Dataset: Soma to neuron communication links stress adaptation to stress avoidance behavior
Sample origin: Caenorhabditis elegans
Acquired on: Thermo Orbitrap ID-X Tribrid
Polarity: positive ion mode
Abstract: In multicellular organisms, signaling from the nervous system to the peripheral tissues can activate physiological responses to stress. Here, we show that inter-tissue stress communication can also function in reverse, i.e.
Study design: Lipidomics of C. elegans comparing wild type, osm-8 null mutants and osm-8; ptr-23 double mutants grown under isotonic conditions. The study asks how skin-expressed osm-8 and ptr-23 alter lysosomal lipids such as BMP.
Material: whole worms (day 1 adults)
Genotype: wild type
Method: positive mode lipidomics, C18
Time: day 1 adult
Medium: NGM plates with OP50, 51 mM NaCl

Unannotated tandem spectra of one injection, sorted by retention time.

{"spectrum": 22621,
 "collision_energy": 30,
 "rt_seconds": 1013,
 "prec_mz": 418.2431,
 "peak_list": {"58.595": 100,"113.100": 87,"130.350": 89,"169.087": 92}}

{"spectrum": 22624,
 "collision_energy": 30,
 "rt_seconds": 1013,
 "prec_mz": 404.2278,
 "peak_list": {"59.061": 56,"88.112": 100,"99.044": 80,"267.180": 62}}

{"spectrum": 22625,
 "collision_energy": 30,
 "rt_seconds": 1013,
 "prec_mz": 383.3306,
 "peak_list": {"54.901": 19,"142.922": 19,"262.999": 20,"301.121": 22,"383.332": 100}}

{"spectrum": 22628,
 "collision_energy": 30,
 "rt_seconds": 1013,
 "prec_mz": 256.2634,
 "peak_list": {"142.016": 13,"194.010": 17,"236.052": 15,"256.263": 100}}

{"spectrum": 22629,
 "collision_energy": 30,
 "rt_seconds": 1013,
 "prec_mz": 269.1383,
 "peak_list": {"57.061": 91,"63.008": 89,"129.063": 100,"149.963": 99}}

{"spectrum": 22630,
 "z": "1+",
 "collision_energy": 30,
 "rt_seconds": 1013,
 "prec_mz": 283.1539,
 "peak_list": {"71.929": 100,"131.005": 76,"142.168": 78}}

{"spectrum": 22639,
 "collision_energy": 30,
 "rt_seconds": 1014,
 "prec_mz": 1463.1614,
 "peak_list": {"184.074": 9,"207.853": 3,"227.949": 4,"308.299": 5,"339.288": 7,"366.279": 3,"591.572": 100,"592.578": 12,"930.767": 4}}

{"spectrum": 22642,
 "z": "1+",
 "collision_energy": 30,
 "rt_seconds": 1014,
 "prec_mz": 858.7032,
 "peak_list": {"113.060": 100,"173.081": 44,"184.075": 19,"776.584": 21}}

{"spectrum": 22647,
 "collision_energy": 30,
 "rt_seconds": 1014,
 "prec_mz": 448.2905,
 "peak_list": {"55.035": 15,"59.060": 28,"88.112": 100,"228.974": 17}}

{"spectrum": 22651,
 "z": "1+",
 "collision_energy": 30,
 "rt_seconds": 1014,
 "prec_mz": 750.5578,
 "peak_list": {"88.112": 100,"95.086": 5,"105.917": 4,"109.101": 5,"126.871": 4,"465.358": 8,"608.569": 7,"609.569": 10,"612.032": 4}}

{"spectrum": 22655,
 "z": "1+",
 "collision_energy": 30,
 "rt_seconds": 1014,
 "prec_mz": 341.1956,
 "peak_list": {"73.194": 99,"172.661": 95,"232.048": 100,"293.702": 97}}

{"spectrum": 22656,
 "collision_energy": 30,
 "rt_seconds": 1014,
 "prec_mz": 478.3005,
 "peak_list": {"59.060": 9,"59.486": 6,"69.797": 7,"88.112": 100,"133.555": 6,"227.019": 7}}

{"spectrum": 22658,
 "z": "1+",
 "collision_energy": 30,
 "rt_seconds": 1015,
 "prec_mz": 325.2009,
 "peak_list": {"89.059": 74,"93.091": 94,"113.059": 72,"123.080": 100,"160.130": 87,"160.174": 77}}

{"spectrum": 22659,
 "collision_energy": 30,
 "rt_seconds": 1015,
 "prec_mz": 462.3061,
 "peak_list": {"88.112": 96,"102.128": 100,"116.302": 61,"127.718": 50,"147.690": 51,"172.465": 50}}

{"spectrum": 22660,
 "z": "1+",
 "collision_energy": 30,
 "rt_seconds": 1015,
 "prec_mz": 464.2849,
 "peak_list": {"74.096": 100,"142.096": 35,"229.670": 33,"329.090": 35}}

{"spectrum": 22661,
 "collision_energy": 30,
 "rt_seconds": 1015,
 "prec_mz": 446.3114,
 "peak_list": {"88.112": 100,"102.128": 39,"102.968": 33,"235.749": 32}}

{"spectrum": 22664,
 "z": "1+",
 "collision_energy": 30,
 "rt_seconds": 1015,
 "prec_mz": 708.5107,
 "peak_list": {"144.939": 8,"245.240": 9,"382.099": 10,"439.204": 15,"495.265": 96,"505.246": 9,"551.328": 100,"607.393": 84,"663.451": 43}}

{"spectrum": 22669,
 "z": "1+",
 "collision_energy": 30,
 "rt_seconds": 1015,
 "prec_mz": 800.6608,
 "peak_list": {"184.073": 100,"185.077": 5,"250.253": 22,"602.584": 7,"617.552": 8,"659.593": 5}}

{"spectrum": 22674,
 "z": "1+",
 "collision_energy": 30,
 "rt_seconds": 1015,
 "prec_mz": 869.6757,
 "peak_list": {"111.961": 28,"159.311": 25,"184.074": 100}}

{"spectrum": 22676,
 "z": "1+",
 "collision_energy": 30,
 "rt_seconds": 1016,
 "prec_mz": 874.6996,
 "peak_list": {"97.101": 21,"184.073": 100,"272.103": 24,"274.293": 21,"592.851": 22}}

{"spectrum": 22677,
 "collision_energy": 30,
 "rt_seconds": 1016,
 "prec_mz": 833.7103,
 "peak_list": {"102.127": 8,"238.253": 4,"250.253": 21,"251.262": 7,"252.241": 3,"268.263": 42,"269.267": 23,"286.274": 16,"287.278": 9,"384.383": 4,"591.567": 3,"617.607": 7,"634.616": 7,"635.616": 24,"652.623": 23,"653.627": 100,"654.632": 5,"671.636": 10}}

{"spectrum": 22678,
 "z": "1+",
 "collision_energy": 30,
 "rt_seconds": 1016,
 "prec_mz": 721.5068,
 "peak_list": {"110.872": 83,"239.827": 88,"334.013": 95,"391.866": 87,"508.874": 100,"618.765": 89}}

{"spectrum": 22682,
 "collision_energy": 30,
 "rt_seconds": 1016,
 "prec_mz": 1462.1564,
 "peak_list": {"184.074": 59,"339.286": 44,"591.570": 100}}

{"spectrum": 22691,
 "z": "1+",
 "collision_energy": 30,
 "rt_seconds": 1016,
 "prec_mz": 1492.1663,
 "peak_list": {"442.984": 75,"560.916": 76,"908.984": 98,"1285.037": 100,"1309.079": 89}}

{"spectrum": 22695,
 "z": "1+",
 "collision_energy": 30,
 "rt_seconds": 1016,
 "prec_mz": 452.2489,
 "peak_list": {"88.112": 56,"89.060": 64,"133.085": 100,"141.166": 48,"155.838": 42,"239.150": 82,"280.013": 44}}

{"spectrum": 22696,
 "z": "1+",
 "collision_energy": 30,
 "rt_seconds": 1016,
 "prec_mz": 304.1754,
 "peak_list": {"73.777": 85,"114.888": 100}}

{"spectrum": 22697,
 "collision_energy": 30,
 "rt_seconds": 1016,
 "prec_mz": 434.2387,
 "peak_list": {"74.096": 51,"88.112": 100,"99.044": 35,"149.024": 37}}

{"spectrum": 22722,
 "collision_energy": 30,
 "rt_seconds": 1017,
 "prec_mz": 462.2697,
 "peak_list": {"60.345": 22,"81.369": 26,"88.112": 100,"102.127": 38,"390.440": 23}}

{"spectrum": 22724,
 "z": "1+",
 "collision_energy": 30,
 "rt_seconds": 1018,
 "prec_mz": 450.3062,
 "peak_list": {"59.060": 65,"88.112": 100,"101.059": 32,"117.870": 31,"137.897": 32,"249.716": 29,"343.189": 28,"440.101": 27}}

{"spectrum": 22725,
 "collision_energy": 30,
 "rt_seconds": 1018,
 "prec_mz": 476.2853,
 "peak_list": {"59.060": 46,"60.026": 43,"88.112": 100,"100.093": 38,"285.022": 38}}

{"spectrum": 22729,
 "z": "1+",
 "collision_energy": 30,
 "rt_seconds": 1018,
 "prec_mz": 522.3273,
 "peak_list": {"78.057": 77,"88.111": 100,"130.983": 76,"138.136": 95}}

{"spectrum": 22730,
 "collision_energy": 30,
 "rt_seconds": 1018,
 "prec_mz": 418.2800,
 "peak_list": {"59.060": 41,"81.116": 28,"88.112": 100,"218.517": 31}}

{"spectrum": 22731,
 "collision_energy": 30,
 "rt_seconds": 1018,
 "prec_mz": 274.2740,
 "peak_list": {"88.919": 12,"113.059": 14,"220.816": 14,"239.127": 22,"241.801": 13,"274.274": 100}}

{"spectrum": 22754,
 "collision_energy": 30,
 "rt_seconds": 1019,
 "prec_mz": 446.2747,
 "peak_list": {"88.112": 100,"102.128": 43,"264.105": 28,"346.905": 23}}

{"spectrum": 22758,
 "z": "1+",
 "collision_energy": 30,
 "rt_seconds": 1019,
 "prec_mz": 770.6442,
 "peak_list": {"81.070": 44,"88.112": 27,"107.086": 34,"109.101": 26,"121.101": 28,"149.133": 23,"164.008": 22,"165.111": 22,"170.082": 55,"180.798": 20,"184.074": 32,"226.144": 37,"238.143": 30,"294.206": 32,"306.204": 22,"362.272": 32,"629.580": 28,"770.650": 100}}

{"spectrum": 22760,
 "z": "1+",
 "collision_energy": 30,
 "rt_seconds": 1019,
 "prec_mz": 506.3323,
 "peak_list": {"83.086": 46,"88.112": 100,"95.085": 50,"99.044": 48,"109.101": 60,"113.977": 39,"121.102": 43,"123.042": 50,"168.041": 49,"434.811": 46}}

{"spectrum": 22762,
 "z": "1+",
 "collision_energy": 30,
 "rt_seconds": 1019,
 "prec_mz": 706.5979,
 "peak_list": {"80.108": 24,"156.191": 24,"372.257": 29,"495.267": 100,"551.331": 75,"607.389": 86,"663.457": 45}}

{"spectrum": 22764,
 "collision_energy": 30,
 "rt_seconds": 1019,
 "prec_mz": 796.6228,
 "peak_list": {"95.085": 36,"107.086": 34,"121.101": 33,"174.091": 51,"202.086": 87,"234.113": 97,"270.147": 100,"338.214": 59,"469.211": 36,"579.490": 42,"661.136": 34,"746.586": 100,"763.522": 34,"778.625": 39}}

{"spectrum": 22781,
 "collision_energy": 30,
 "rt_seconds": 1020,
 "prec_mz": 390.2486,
 "peak_list": {"52.078": 5,"57.070": 5,"71.085": 10,"81.938": 5,"83.034": 5,"149.023": 100,"167.034": 15,"169.087": 7,"228.040": 5}}

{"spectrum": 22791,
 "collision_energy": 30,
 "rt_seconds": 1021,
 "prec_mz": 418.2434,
 "peak_list": {"61.681": 68,"62.455": 65,"88.112": 100,"100.772": 79,"118.515": 68,"120.357": 68,"175.495": 74,"183.127": 81,"189.893": 81}}

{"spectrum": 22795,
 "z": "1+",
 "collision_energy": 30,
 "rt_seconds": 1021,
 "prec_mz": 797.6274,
 "peak_list": {"202.086": 84,"234.110": 90,"656.590": 72,"754.564": 100}}

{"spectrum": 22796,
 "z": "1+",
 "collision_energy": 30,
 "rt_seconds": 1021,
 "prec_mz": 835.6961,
 "peak_list": {"184.074": 100,"221.968": 20,"741.377": 19}}

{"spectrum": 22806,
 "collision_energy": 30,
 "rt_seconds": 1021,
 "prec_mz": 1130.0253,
 "peak_list": {"173.080": 100,"174.085": 61,"366.303": 41,"412.097": 43,"488.981": 44,"989.463": 57}}

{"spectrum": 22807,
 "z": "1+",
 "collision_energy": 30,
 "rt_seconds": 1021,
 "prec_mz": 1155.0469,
 "peak_list": {"175.151": 77,"197.038": 88,"250.968": 85,"432.671": 74,"578.143": 81,"816.371": 100,"992.887": 81}}

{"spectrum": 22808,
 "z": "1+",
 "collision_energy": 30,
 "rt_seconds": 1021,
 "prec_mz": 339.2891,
 "peak_list": {"57.033": 20,"57.070": 20,"69.045": 21,"69.070": 18,"71.085": 21,"83.085": 30,"85.051": 21,"95.085": 30,"97.101": 27,"109.101": 33,"148.987": 19,"339.291": 100}}

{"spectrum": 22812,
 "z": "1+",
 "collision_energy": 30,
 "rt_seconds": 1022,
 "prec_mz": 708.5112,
 "peak_list": {"294.785": 9,"439.201": 16,"495.266": 100,"551.326": 84,"552.335": 9,"554.713": 10,"607.388": 60,"608.391": 14,"663.454": 31}}

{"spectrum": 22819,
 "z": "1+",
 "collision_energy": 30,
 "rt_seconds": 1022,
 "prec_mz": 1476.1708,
 "peak_list": {"327.290": 29,"617.592": 100,"617.714": 20,"618.591": 46}}

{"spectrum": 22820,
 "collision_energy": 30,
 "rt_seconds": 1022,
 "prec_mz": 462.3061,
 "peak_list": {"71.054": 34,"81.306": 35,"88.112": 100,"103.575": 31,"112.529": 33,"187.322": 36}}

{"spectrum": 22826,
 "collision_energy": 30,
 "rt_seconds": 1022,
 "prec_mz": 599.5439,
 "peak_list": {"88.668": 65,"89.060": 63,"133.086": 100,"457.249": 70}}

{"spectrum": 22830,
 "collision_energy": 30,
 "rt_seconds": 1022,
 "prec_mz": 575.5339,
 "peak_list": {"102.127": 37,"113.059": 100,"114.063": 41,"175.175": 41,"251.910": 36,"393.911": 46,"405.213": 42}}

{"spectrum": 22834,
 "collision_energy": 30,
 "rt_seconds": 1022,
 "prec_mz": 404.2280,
 "peak_list": {"58.258": 39,"88.112": 100,"149.859": 36,"222.036": 34,"228.629": 35,"394.624": 35}}
